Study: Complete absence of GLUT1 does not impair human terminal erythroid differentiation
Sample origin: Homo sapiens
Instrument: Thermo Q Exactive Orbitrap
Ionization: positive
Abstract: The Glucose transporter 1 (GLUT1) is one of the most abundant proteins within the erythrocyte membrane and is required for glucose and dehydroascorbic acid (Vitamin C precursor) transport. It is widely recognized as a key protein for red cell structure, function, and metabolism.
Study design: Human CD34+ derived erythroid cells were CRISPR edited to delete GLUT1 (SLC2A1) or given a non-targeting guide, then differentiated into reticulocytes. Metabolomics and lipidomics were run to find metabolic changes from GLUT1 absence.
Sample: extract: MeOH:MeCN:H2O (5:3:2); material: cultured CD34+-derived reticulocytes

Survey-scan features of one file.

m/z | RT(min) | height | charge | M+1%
546.3731 | 2.30 | 3.5e4 | - | -
424.2192 | 2.30 | 2.7e4 | - | -
388.3931 | 2.30 | 1.2e4 | - | -
414.2689 | 2.30 | 1.1e4 | - | -
789.5202 | 2.30 | 9.1e3 | - | -
628.1945 | 2.30 | 8.0e3 | - | -
396.3313 | 2.31 | 2.1e5 | 1 | 24
440.3575 | 2.31 | 1.8e5 | 1 | 28
401.2867 | 2.31 | 1.4e5 | - | -
402.2374 | 2.31 | 8.6e4 | 1 | 19
158.9640 | 2.31 | 7.5e4 | - | -
445.3129 | 2.31 | 6.8e4 | - | -
216.9225 | 2.31 | 6.6e4 | - | -
502.3471 | 2.31 | 6.1e4 | 2 | 54
524.3588 | 2.31 | 4.9e4 | 2 | 56
424.3625 | 2.31 | 2.5e4 | - | -
850.5522 | 2.31 | 2.4e4 | - | -
504.8247 | 2.31 | 2.1e4 | - | -
360.3229 | 2.31 | 1.8e4 | - | -
553.3885 | 2.31 | 1.6e4 | - | -
468.3888 | 2.31 | 1.4e4 | - | -
393.2973 | 2.31 | 1.3e4 | - | -
436.3413 | 2.31 | 1.3e4 | - | -
400.3411 | 2.31 | 8.7e3 | - | -
876.5668 | 2.31 | 8.5e3 | - | -
802.5708 | 2.31 | 7.5e3 | - | -
352.3051 | 2.31 | 1.2e5 | - | -
357.2605 | 2.31 | 1.2e5 | - | -
335.2785 | 2.31 | 9.6e4 | - | -
68.0503 | 2.31 | 6.6e4 | - | -
96.0561 | 2.31 | 5.7e4 | - | -
120.0558 | 2.31 | 4.8e4 | - | -
480.3338 | 2.31 | 4.5e4 | 2 | 57
82.0488 | 2.31 | 3.3e4 | - | -
107.0607 | 2.31 | 3.1e4 | - | -
380.3363 | 2.31 | 2.6e4 | - | -
482.8118 | 2.31 | 2.4e4 | - | -
336.3102 | 2.31 | 2.2e4 | - | -
112.0635 | 2.31 | 2.0e4 | - | -
528.3080 | 2.31 | 1.6e4 | - | -
84.0815 | 2.31 | 1.5e4 | - | -
100.5104 | 2.31 | 1.0e4 | - | -
74.0483 | 2.31 | 9.8e3 | - | -
90.9772 | 2.32 | 2.1e5 | - | -
226.9512 | 2.32 | 1.2e5 | - | -
313.2343 | 2.32 | 1.0e5 | - | -
291.2524 | 2.32 | 9.8e4 | - | -
269.2082 | 2.32 | 9.3e4 | - | -
308.2790 | 2.32 | 5.0e4 | - | -
247.2264 | 2.32 | 4.5e4 | - | -
399.3576 | 2.32 | 3.4e4 | - | -
458.3208 | 2.32 | 2.2e4 | - | -
421.3397 | 2.32 | 1.9e4 | - | -
107.9672 | 2.32 | 1.3e4 | - | -
242.9251 | 2.32 | 1.1e4 | - | -
807.6323 | 2.32 | 9.9e3 | - | -
819.6046 | 2.32 | 8.0e3 | - | -
770.5072 | 2.32 | 7.8e3 | - | -
403.3565 | 2.33 | 6.5e4 | 1 | 33
425.3382 | 2.33 | 6.2e4 | 1 | 28
650.4380 | 2.33 | 4.3e4 | 1 | 38
672.4199 | 2.33 | 2.7e4 | 1 | 43
283.2627 | 2.33 | 2.6e4 | - | -
135.0028 | 2.33 | 2.5e4 | - | -
385.3458 | 2.33 | 1.5e4 | - | -
448.4141 | 2.33 | 1.2e4 | - | -
367.2634 | 2.33 | 1.1e4 | - | -
208.8907 | 2.33 | 9.2e3 | - | -
148.9352 | 2.33 | 9.2e3 | - | -
113.0170 | 2.33 | 7.7e3 | - | -
284.2943 | 2.34 | 6.7e4 | 1 | 18
299.2576 | 2.34 | 2.1e4 | - | -
773.6226 | 2.34 | 1.1e4 | - | -
927.2667 | 2.34 | 1.0e4 | - | -
554.1750 | 2.34 | 9.2e3 | - | -
185.0613 | 2.34 | 9.0e3 | - | -
156.0766 | 2.34 | 7.0e3 | - | -
208.1554 | 2.34 | 6.4e3 | - | -
328.3204 | 2.35 | 8.3e4 | 1 | 22
425.2132 | 2.35 | 6.3e4 | - | -
722.5059 | 2.35 | 3.8e4 | 1 | 42
925.2689 | 2.35 | 2.0e4 | - | -
350.3027 | 2.35 | 1.8e4 | - | -
167.0926 | 2.35 | 1.3e4 | - | -
79.0298 | 2.35 | 1.0e4 | - | -
129.0659 | 2.35 | 9.4e3 | - | -
305.2681 | 2.35 | 7.9e3 | - | -
711.4070 | 2.36 | 4.1e4 | - | -
678.4777 | 2.36 | 3.9e4 | 1 | 35
799.5428 | 2.36 | 6.8e3 | - | -
166.1337 | 2.36 | 6.4e3 | - | -
401.3408 | 2.37 | 6.0e4 | 1 | 27
634.4514 | 2.37 | 4.1e4 | 1 | 43
659.4746 | 2.37 | 1.1e5 | 1 | 48
682.5503 | 2.37 | 7.9e4 | - | -
590.4252 | 2.37 | 5.4e4 | - | -
695.4117 | 2.37 | 5.1e4 | 1 | 41
283.0694 | 2.37 | 7.9e3 | - | -
546.3991 | 2.38 | 4.7e4 | - | -
924.2683 | 2.38 | 2.5e4 | - | -
